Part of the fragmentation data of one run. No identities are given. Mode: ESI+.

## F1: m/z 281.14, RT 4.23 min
>30%: 111.086, 147.047 | 5-30%: 266.121, 117.091, 263.131, 178.123, 151.075, 177.115, 210.095, 91.021

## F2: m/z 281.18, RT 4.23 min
>30%: 111.086, 147.048 | 5-30%: 266.121, 263.131, 117.091, 178.123, 91.021, 151.075, 177.115, 210.095

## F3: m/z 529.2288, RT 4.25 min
>30%: 529.229, 431.262 | 5-30%: 373.220, 391.230 | <5%: 83.049, 389.215, 315.178, 511.218, 333.188, 227.125

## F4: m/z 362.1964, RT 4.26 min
>30%: 344.186, 237.091 | 5-30%: 362.193, 312.159, 239.107, 281.117, 209.096, 221.096, 267.101, 326.175

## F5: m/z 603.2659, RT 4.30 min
>30%: 603.266, 505.299 | 5-30%: 465.267, 447.257, 389.215 | <5%: 83.049, 407.228, 371.206, 463.252, 373.220

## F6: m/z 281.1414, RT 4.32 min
>30%: 147.048, 117.091, 263.131 | 5-30%: 91.021, 75.027, 173.117, 281.142, 145.032, 129.037, 101.042

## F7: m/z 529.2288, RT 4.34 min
>30%: 529.229, 431.262 | 5-30%: 373.220, 391.231, 315.178 | <5%: 83.049, 453.177, 511.219, 355.209, 389.215

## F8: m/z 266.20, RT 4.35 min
>30%: 220.919 | 5-30%: 249.170, 75.044 | <5%: 133.086, 117.091, 115.075

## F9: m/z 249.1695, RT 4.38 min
>30%: 75.044, 133.086 | 5-30%: 115.075, 91.039, 97.065, 117.091, 191.128, 249.170, 113.060 | <5%: 99.080

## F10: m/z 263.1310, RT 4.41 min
>30%: 147.048, 205.089 | 5-30%: 263.131, 75.027, 91.021, 103.021, 246.112, 129.037 | <5%: 101.042, 187.079

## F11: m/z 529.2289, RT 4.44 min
>30%: 529.229, 431.262 | 5-30%: 373.220, 391.231, 315.178 | <5%: 333.188, 83.049, 275.147, 511.218, 471.187

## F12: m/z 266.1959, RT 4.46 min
>30%: 249.169, 75.044, 133.086, 129.018, 115.075 | 5-30%: 185.081, 117.091, 173.117, 191.128, 97.065

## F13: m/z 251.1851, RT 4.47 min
>30%: 117.091 | 5-30%: 175.133, 251.185, 193.144, 99.080, 115.075 | <5%: 101.096

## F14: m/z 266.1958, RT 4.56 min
>30%: 115.075 | 5-30%: 97.065, 117.091, 249.170, 75.044, 133.086, 231.159, 145.086, 173.117

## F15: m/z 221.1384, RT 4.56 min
>30%: 145.086, 87.044, 117.091 | 5-30%: 85.065, 105.055

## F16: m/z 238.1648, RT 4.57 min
>30%: 145.086, 117.091 | 5-30%: 221.139, 87.044, 105.055 | <5%: 161.117

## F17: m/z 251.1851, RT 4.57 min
>30%: 117.091 | 5-30%: 175.133, 251.185, 115.075, 99.080

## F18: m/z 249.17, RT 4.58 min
>30%: 115.075, 75.044, 97.065 | 5-30%: 133.086, 117.091, 249.170, 99.080, 173.117, 113.060 | <5%: 91.039

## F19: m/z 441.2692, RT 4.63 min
>30%: 83.049, 127.075 | 5-30%: 141.091, 87.044, 441.270, 81.070, 101.060, 75.044, 129.091, 159.102

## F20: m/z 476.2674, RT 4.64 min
>30%: 194.118, 178.123 | 5-30%: 458.257, 135.080, 151.075, 133.065, 165.037, 105.070, 115.075, 267.159

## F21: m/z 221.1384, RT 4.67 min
>30%: 145.086, 87.044, 117.091 | 5-30%: 105.055, 85.065 | <5%: 131.070, 77.060

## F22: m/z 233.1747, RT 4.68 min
>30%: 117.091 | 5-30%: 115.075, 233.175, 99.080, 81.070, 97.065, 175.133, 101.096 | <5%: 87.044, 75.044

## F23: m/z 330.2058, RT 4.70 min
>30%: 330.206, 102.091 | 5-30%: 135.080, 84.081, 267.138 | <5%: 107.049, 196.133

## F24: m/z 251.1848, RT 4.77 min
>30%: 117.091 | 5-30%: 99.080, 251.185, 175.133, 115.075, 81.070 | <5%: 193.144, 101.096

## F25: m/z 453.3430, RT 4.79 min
>30%: 453.344, 435.333, 100.112 | 5-30%: 209.165, 210.149, 226.191, 336.228, 182.154, 407.195, 326.280

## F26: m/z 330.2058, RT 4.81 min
>30%: 330.206 | 5-30%: 102.091, 135.080, 84.081, 267.138 | <5%: 107.049, 178.123

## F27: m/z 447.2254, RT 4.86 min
>30%: 139.006 | 5-30%: 197.048, 117.091, 120.995, 157.017 | <5%: 175.133, 179.037, 115.075, 255.089

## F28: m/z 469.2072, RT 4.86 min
>30%: 469.208, 371.240, 331.209 | 5-30%: 255.156, 313.198, 197.115, 393.155 | <5%: 215.126, 353.124, 273.167

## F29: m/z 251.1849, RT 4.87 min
>30%: 117.091 | 5-30%: 251.183, 175.133, 115.075, 99.080 | <5%: 135.102, 193.144

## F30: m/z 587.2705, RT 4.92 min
>30%: 587.270, 489.303 | 5-30%: 431.261, 449.272, 373.220 | <5%: 511.217, 413.251, 315.178, 355.209, 447.256

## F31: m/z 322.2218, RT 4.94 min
>30%: 129.055, 305.195 | 5-30%: 189.112, 75.044, 131.070, 247.154, 113.060, 87.044, 187.096, 111.044

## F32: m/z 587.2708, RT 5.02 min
>30%: 587.270, 489.303 | 5-30%: 431.262, 449.272, 542.192, 542.252, 373.220, 333.188 | <5%: 511.219, 413.251

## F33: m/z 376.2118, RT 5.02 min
>30%: 376.212 | 5-30%: 102.091, 107.049, 145.065, 84.081 | <5%: 181.086, 358.201, 281.117, 133.065, 344.178

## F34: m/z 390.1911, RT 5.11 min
>30%: 390.191 | 5-30%: 102.091, 145.065, 107.049, 84.081, 195.065 | <5%: 344.186, 372.180

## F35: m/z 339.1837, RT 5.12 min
>30%: 147.047, 117.091 | 5-30%: 205.089, 129.037, 321.172, 131.053, 117.055, 91.021, 115.075, 175.133

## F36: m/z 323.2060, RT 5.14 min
>30%: 99.044, 83.049, 127.075, 101.060 | 5-30%: 85.065, 189.112, 87.044, 81.070, 141.091, 157.086

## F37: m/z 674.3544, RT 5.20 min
>30%: 629.297 | 5-30%: 611.286, 227.126, 479.228, 389.214

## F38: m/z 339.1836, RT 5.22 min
>30%: 147.047, 117.091 | 5-30%: 321.173, 205.089, 113.042, 91.021, 145.032, 111.086, 175.133, 129.037

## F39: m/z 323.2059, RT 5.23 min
>30%: 99.044, 83.049, 127.075, 101.060 | 5-30%: 189.112, 85.065, 87.044, 81.070, 323.206, 157.086

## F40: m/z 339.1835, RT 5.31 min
>30%: 147.047, 117.091, 113.042, 205.089, 115.075 | 5-30%: 175.133, 131.052, 321.172, 91.021, 75.026

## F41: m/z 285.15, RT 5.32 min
>30%: 93.010, 151.052, 117.091 | 5-30%: 285.146 | <5%: 135.102, 169.063, 209.094

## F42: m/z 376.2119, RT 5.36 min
>30%: 376.212 | 5-30%: 102.091, 107.049, 145.065, 208.133, 84.081 | <5%: 181.086, 358.201, 133.065, 121.065

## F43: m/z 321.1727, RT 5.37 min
>30%: 147.048, 205.090 | 5-30%: 113.042, 75.027, 117.091, 321.172, 91.021, 115.075, 131.053, 103.021

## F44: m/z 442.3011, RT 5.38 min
>30%: 83.049, 127.075, 141.091, 425.275 | 5-30%: 87.044, 81.070, 129.091, 101.060, 159.102, 85.065

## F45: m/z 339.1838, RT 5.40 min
>30%: 147.048, 205.089, 117.091, 113.042 | 5-30%: 115.075, 321.173, 91.021, 75.027, 131.053, 175.133

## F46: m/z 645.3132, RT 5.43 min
>30%: 645.312, 547.346 | 5-30%: 489.304, 507.314, 431.262, 373.220 | <5%: 413.251, 569.261, 355.209, 511.217

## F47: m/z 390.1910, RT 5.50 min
>30%: 390.191 | 5-30%: 102.091, 281.117, 145.065, 195.065, 107.049, 84.081, 344.186 | <5%: 208.133, 372.181

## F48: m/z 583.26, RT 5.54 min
>30%: 83.049, 127.075 | 5-30%: 141.091, 81.070, 87.044, 101.060, 129.091, 447.347, 156.972, 109.065

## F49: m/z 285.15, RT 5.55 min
>30%: 93.010, 151.052, 117.091 | 5-30%: 209.094 | <5%: 90.994, 115.075, 99.080, 175.133

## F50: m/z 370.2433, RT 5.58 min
>30%: 101.060, 103.039, 117.091, 161.081 | 5-30%: 175.133, 353.217, 83.049, 219.123, 115.075, 145.086

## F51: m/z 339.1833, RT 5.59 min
>30%: 147.047 | 5-30%: 117.091, 205.089, 91.021, 145.032, 75.027 | <5%: 115.075, 165.058, 129.037, 175.133

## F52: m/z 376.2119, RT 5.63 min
>30%: 376.209 | 5-30%: 102.091, 133.065 | <5%: 84.081, 358.202, 145.065, 105.070, 208.133, 316.181, 121.065

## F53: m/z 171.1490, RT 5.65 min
>30%: 171.149, 89.071 | 5-30%: 83.086

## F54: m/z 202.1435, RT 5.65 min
>30%: 170.117, 125.096, 97.101 | 5-30%: 107.085, 135.080, 153.091, 142.123, 83.086, 124.112, 152.107

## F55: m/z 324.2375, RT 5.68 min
>30%: 307.211, 115.075, 117.091 | 5-30%: 133.086, 75.044, 97.065, 173.117, 191.128, 175.133, 113.060

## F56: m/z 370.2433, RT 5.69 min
>30%: 101.060, 117.091, 103.039, 161.081, 145.086 | 5-30%: 353.217, 175.133, 87.044, 83.049, 179.091

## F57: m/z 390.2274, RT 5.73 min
>30%: 390.228 | 5-30%: 135.080, 88.076, 209.117, 173.096 | <5%: 102.091, 372.217, 107.049, 313.143, 195.102

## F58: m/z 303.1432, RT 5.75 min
>30%: 129.018, 185.081 | 5-30%: 157.013, 183.065, 139.003, 203.091, 285.132, 147.029

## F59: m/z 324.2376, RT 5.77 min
>30%: 307.211 | 5-30%: 117.091, 115.075, 133.086, 75.044, 191.128, 175.133, 97.065, 173.117 | <5%: 99.080

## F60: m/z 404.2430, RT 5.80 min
>30%: 404.243 | 5-30%: 102.091, 135.080, 173.096, 84.081, 209.117 | <5%: 107.049, 386.233

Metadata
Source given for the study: environmental samples
Acquired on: Q Exactive
Preparation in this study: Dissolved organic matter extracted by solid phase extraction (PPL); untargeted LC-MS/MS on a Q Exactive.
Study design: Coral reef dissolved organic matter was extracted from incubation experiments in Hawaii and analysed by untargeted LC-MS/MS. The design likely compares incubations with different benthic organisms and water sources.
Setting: coral reef incubation experiment
Material: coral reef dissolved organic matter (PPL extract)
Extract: solid phase extraction PPL
Data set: Coral reef DOM - REACTOME Hawaii 2017
